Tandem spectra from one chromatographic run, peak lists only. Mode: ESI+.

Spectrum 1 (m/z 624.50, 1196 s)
221.084	17
281.050	16
355.068	55
356.069	18
610.184	100
611.181	54
611.349	49
612.180	50
612.364	18
613.186	16
613.337	16
616.400	14
617.408	33
619.404	14

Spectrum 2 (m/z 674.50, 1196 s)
429.086	27
655.379	69
656.390	22
656.491	97
657.492	37
658.501	21
661.410	48
663.422	54
664.429	31
665.430	83
666.458	100
667.464	38
671.454	22
672.476	23

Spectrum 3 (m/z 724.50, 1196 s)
184.073	13
547.334	20
702.351	19
703.311	16
703.534	14
704.442	21
705.434	17
706.425	14
709.450	100
710.464	26
711.485	17
717.434	25
718.518	17
722.518	29

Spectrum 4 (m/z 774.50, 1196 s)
577.479	28
735.430	18
752.524	30
752.589	17
753.472	100
754.469	65
755.467	18
758.222	43
759.215	30
760.209	31
760.581	16
761.204	38
761.581	29
767.502	23

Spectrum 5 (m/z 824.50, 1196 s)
801.479	32
803.529	51
804.524	81
806.561	34
807.596	35
808.527	32
809.517	45
810.540	68
811.522	100
816.562	34
816.663	58
820.584	82
821.608	48
822.467	35

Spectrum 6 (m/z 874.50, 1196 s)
660.416	27
855.516	35
856.543	36
857.542	38
859.523	48
861.490	38
863.468	36
864.606	37
866.542	35
868.487	27
868.642	39
869.549	100
870.529	47
871.534	45

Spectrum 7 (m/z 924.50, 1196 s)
480.339	49
750.312	50
901.554	55
902.564	64
904.519	50
906.254	85
907.262	60
908.267	95
908.683	100
915.492	100
919.529	58
920.484	53
922.010	86
922.667	50

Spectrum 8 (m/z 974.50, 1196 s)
503.320	62
952.678	96
953.231	89
953.626	96
956.153	76
957.592	92
958.136	63
958.630	66
959.398	72
959.504	90
960.134	76
964.598	79
970.264	79
972.581	100

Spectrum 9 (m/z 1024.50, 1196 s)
1002.510	60
1002.750	71
1002.841	45
1003.662	51
1006.708	68
1006.922	79
1007.661	45
1010.734	71
1011.633	100
1013.473	68
1014.627	54
1017.618	48
1019.530	55
1021.578	49

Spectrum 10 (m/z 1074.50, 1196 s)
1050.682	47
1051.654	87
1054.789	68
1055.526	49
1057.486	49
1058.623	50
1060.523	56
1061.667	62
1063.946	50
1067.655	47
1069.284	50
1069.553	69
1069.852	47
1071.556	100

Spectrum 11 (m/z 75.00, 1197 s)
51.019	4
53.001	16
56.048	4
57.068	5
59.048	100
60.048	11
60.079	10
61.027	11
65.038	7
69.043	17
70.063	7
72.044	6
72.079	7

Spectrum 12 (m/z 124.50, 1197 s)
58.065	72
59.050	56
59.071	18
65.039	51
72.081	19
73.065	33
77.038	20
91.054	16
93.059	20
108.081	15
114.090	18
118.086	100
121.028	35
122.095	19

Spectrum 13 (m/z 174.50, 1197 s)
73.065	19
91.052	12
102.091	17
105.069	13
132.079	15
135.044	18
135.102	22
149.023	50
158.095	23
158.154	100
159.156	15
161.096	14
162.117	15
163.121	17

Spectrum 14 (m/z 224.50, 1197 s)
93.073	15
119.084	17
145.100	16
149.024	95
158.028	17
159.067	23
175.145	18
203.143	16
205.159	100
207.166	17
214.089	18
217.107	19
217.172	19
220.183	35

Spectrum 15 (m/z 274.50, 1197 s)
74.097	4
121.029	4
149.024	100
150.027	14
205.087	7
256.301	5

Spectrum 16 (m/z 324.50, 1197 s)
147.078	50
183.099	38
279.229	37
281.245	59
285.240	79
293.257	37
300.351	100
301.138	85
304.297	77
308.220	36
313.253	31
317.114	89
319.260	34
321.243	55

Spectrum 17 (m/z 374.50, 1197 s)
149.024	82
163.075	29
227.127	52
307.264	28
319.262	40
331.263	93
335.259	24
343.256	26
349.276	49
355.269	25
361.258	36
365.274	32
371.294	100
372.298	25

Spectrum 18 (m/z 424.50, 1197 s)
271.153	53
371.292	100
387.325	52
389.330	90
397.295	54
403.330	65
405.329	39
411.323	52
413.271	39
413.339	65
414.320	57
415.303	41
419.318	54
421.329	47

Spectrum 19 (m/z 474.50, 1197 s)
341.019	40
411.327	41
413.343	39
427.321	48
429.339	60
431.353	46
441.322	41
445.335	76
447.345	58
449.361	41
461.324	42
463.342	100
465.354	56
466.344	42

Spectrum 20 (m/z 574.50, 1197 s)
473.321	29
496.412	38
517.363	35
519.402	47
550.381	40
551.386	78
552.397	31
557.372	33
559.390	42
561.321	34
562.324	29
567.333	100
569.329	33
571.329	60

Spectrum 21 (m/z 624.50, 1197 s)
355.070	75
356.071	31
605.337	39
607.351	27
609.458	32
610.181	100
611.181	79
611.358	56
612.181	43
612.359	29
613.183	26
613.346	29
619.395	31
621.412	24

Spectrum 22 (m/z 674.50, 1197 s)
429.089	23
503.312	26
639.466	17
655.386	59
656.496	71
657.408	19
657.500	29
661.423	40
662.431	27
663.431	30
665.433	66
666.463	100
667.474	36
668.463	23

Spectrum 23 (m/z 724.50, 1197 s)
184.072	20
547.333	21
701.413	20
704.421	21
706.522	18
707.493	22
708.482	21
709.445	100
710.448	58
711.316	19
711.467	24
716.414	19
716.511	22
722.519	26

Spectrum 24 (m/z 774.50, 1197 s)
577.487	17
752.518	22
753.479	100
754.482	34
755.478	15
758.225	23
758.478	14
759.222	27
760.583	13
761.240	14
761.527	12
766.518	14
767.491	25
768.488	13

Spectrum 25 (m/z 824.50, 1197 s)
802.595	32
803.500	53
804.526	40
805.422	51
807.447	33
809.479	48
810.484	36
810.533	49
811.526	100
812.522	48
814.560	51
816.586	34
817.473	36
820.593	67

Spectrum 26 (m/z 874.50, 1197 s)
604.455	40
674.417	40
676.399	57
853.385	52
853.634	58
854.558	66
855.548	81
855.620	41
857.524	56
864.617	100
868.628	61
869.465	48
870.555	46
872.418	52

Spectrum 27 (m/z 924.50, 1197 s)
814.282	38
901.492	38
901.565	36
902.585	36
904.538	53
905.526	45
906.253	51
907.674	50
908.274	43
908.489	46
908.659	100
909.446	36
909.694	42
910.661	43

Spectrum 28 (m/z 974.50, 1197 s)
523.277	52
543.316	51
678.382	53
900.179	100
950.849	65
951.250	54
952.479	76
952.714	70
953.575	68
957.646	57
963.551	71
966.722	87
967.586	66
969.628	65

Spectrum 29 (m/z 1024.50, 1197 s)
563.245	35
1001.589	84
1002.607	33
1007.597	52
1009.581	43
1010.673	100
1013.644	56
1014.555	35
1015.647	39
1016.878	43
1017.614	41
1018.650	46
1019.338	33
1019.591	39

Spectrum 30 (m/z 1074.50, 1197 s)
1052.591	56
1052.699	56
1054.494	41
1055.554	53
1056.743	82
1059.496	100
1061.334	45
1061.643	59
1062.628	53
1065.649	59
1066.625	71
1067.166	59
1069.608	77
1070.827	51

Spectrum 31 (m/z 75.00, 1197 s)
53.002	16
53.038	8
55.053	8
58.029	7
59.048	100
60.046	7
61.027	16
65.036	6
69.043	20
70.062	9
72.041	4
72.079	8

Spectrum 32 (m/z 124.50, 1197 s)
58.065	45
59.050	44
59.072	17
65.040	27
72.080	12
73.065	35
91.057	11
93.034	11
107.070	12
108.078	12
115.055	10
118.087	100
121.030	21
122.096	18

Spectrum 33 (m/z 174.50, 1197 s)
73.064	23
77.038	13
91.052	15
107.085	13
117.059	12
135.044	22
135.101	23
149.023	51
152.145	12
153.127	14
158.102	13
158.154	100
162.110	18
171.097	12

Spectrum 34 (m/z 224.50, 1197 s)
129.066	14
145.100	17
147.117	15
149.022	100
159.063	18
173.085	14
177.128	22
189.130	15
205.157	92
206.163	22
207.163	21
217.101	25
219.174	15
220.180	37

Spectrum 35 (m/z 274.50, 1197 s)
149.021	100
150.025	20
205.085	8
256.299	4

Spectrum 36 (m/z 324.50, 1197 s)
95.084	48
147.079	64
183.105	38
281.248	83
295.226	30
299.259	67
300.353	82
301.142	79
304.300	92
305.248	33
307.246	43
313.259	31
317.115	100
321.241	53

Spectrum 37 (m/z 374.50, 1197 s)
149.024	100
163.075	25
227.129	44
319.264	28
325.266	24
331.264	94
332.264	25
333.280	23
345.271	25
349.271	49
350.288	26
358.369	30
371.299	91
372.305	33

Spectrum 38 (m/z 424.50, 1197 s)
371.295	100
372.298	35
373.280	35
387.328	55
389.339	66
397.300	55
401.316	67
403.325	54
405.339	43
407.320	34
411.326	36
413.339	68
414.331	47
419.310	77

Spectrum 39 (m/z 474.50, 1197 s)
413.342	41
427.318	37
429.335	48
431.347	39
445.121	36
445.329	75
447.343	60
449.356	41
459.310	49
461.326	43
463.341	100
465.352	59
466.330	53
467.349	46

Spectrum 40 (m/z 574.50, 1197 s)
473.323	35
496.416	33
517.362	28
550.380	41
551.379	68
555.354	29
559.395	46
561.347	36
562.326	35
563.331	28
567.341	100
569.321	37
571.340	57
572.343	36

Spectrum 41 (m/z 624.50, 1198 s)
355.071	56
356.070	21
604.402	20
605.345	39
607.349	28
609.473	21
610.184	100
611.185	65
611.346	62
612.184	59
612.373	19
613.182	22
613.355	25
615.378	21

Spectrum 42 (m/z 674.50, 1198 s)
184.073	17
341.015	18
429.089	22
655.388	47
656.492	80
657.381	20
657.495	26
658.494	19
661.406	53
663.432	30
664.430	30
665.431	94
666.463	100
667.483	19

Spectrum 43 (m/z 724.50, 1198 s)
184.074	11
547.328	11
701.426	11
702.424	12
702.528	16
704.431	17
705.417	11
707.443	10
709.447	100
710.446	42
711.473	12
712.472	10
713.417	9
722.495	19

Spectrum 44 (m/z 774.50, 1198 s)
753.471	100
754.485	31
755.486	29
758.219	41
759.226	28
760.215	26
761.576	18
762.585	18
763.528	17
765.517	30
766.522	24
767.521	32
768.479	18
771.451	28

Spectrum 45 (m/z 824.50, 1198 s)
550.518	38
801.434	46
803.526	62
804.032	42
804.555	46
805.589	71
809.486	49
810.488	46
810.554	51
811.514	100
812.498	72
817.506	45
820.604	54
821.607	55

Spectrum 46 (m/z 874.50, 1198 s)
851.601	45
853.502	50
854.592	77
855.559	100
856.553	66
857.577	43
859.527	68
863.470	46
864.549	41
864.622	92
867.508	52
868.984	72
869.562	48
872.559	49

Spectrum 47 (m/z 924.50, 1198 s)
903.055	59
905.572	62
905.750	51
906.237	42
906.672	44
907.684	60
908.270	78
908.650	100
911.531	43
913.638	64
917.553	49
919.536	48
922.005	91
922.659	58

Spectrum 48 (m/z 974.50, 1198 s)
485.323	56
504.320	57
519.305	90
527.308	69
953.652	82
957.612	57
960.520	68
960.655	100
962.562	68
963.068	57
963.644	72
966.480	72
966.680	86
969.560	61

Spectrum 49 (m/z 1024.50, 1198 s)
1002.600	73
1007.345	53
1007.452	58
1009.520	65
1010.593	100
1011.710	65
1013.479	74
1013.553	50
1014.609	71
1017.505	50
1017.613	65
1019.618	53
1020.631	53
1021.607	47

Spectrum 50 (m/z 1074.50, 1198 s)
543.304	41
591.227	43
609.424	39
1050.694	40
1051.568	100
1053.611	40
1054.728	80
1055.687	40
1057.688	37
1059.543	51
1060.920	40
1064.474	52
1066.576	40
1070.656	40

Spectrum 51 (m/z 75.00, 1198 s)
53.002	12
53.038	8
55.052	7
59.049	100
60.047	15
60.079	5
61.033	11
69.043	16
70.064	6
72.081	7
73.064	7

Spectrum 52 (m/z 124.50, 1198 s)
58.066	57
59.049	55
59.072	17
65.039	41
72.082	16
73.065	37
77.039	17
91.054	17
108.081	14
109.077	14
118.086	100
119.087	14
121.028	26
122.097	19

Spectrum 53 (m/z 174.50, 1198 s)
67.054	14
73.065	16
93.069	20
115.055	22
121.032	14
128.061	13
135.043	26
135.106	25
149.024	63
158.099	21
158.154	100
159.079	14
162.112	18
163.039	13

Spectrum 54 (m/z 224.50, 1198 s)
69.068	11
73.063	14
129.068	10
133.098	11
145.100	13
149.023	100
155.077	11
159.065	22
175.148	11
177.051	13
205.157	52
207.167	12
219.174	20
220.180	33

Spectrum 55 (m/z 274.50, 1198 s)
149.022	100
150.026	8
205.086	7
256.300	4

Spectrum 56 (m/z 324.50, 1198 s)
112.894	39
133.102	35
147.080	74
197.926	63
279.235	37
281.252	58
285.245	84
300.354	72
301.143	61
304.298	100
307.255	48
313.244	36
317.117	85
321.241	93

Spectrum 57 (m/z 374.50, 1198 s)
133.099	22
149.023	80
163.076	21
199.924	25
317.255	22
319.267	36
331.264	100
332.269	22
333.281	24
343.262	27
349.274	50
355.069	22
371.299	62
372.299	21

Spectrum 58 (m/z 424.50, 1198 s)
371.293	97
373.281	48
387.323	74
389.342	81
397.293	59
401.313	76
403.335	81
405.234	50
405.334	73
411.322	73
413.271	47
413.339	100
414.334	54
419.316	61

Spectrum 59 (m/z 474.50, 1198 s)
341.016	41
411.323	40
413.338	45
427.319	41
429.090	38
429.332	58
431.350	57
445.333	75
447.346	69
449.361	58
463.341	100
465.352	64
466.330	64
467.349	49

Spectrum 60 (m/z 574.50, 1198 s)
496.425	37
517.359	44
519.403	48
550.631	29
551.392	83
555.356	39
557.366	30
559.385	69
561.345	39
563.339	35
567.344	100
568.346	38
569.332	38
571.335	56

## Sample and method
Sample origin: Homo sapiens
Mass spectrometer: TripleTOF 5600+
This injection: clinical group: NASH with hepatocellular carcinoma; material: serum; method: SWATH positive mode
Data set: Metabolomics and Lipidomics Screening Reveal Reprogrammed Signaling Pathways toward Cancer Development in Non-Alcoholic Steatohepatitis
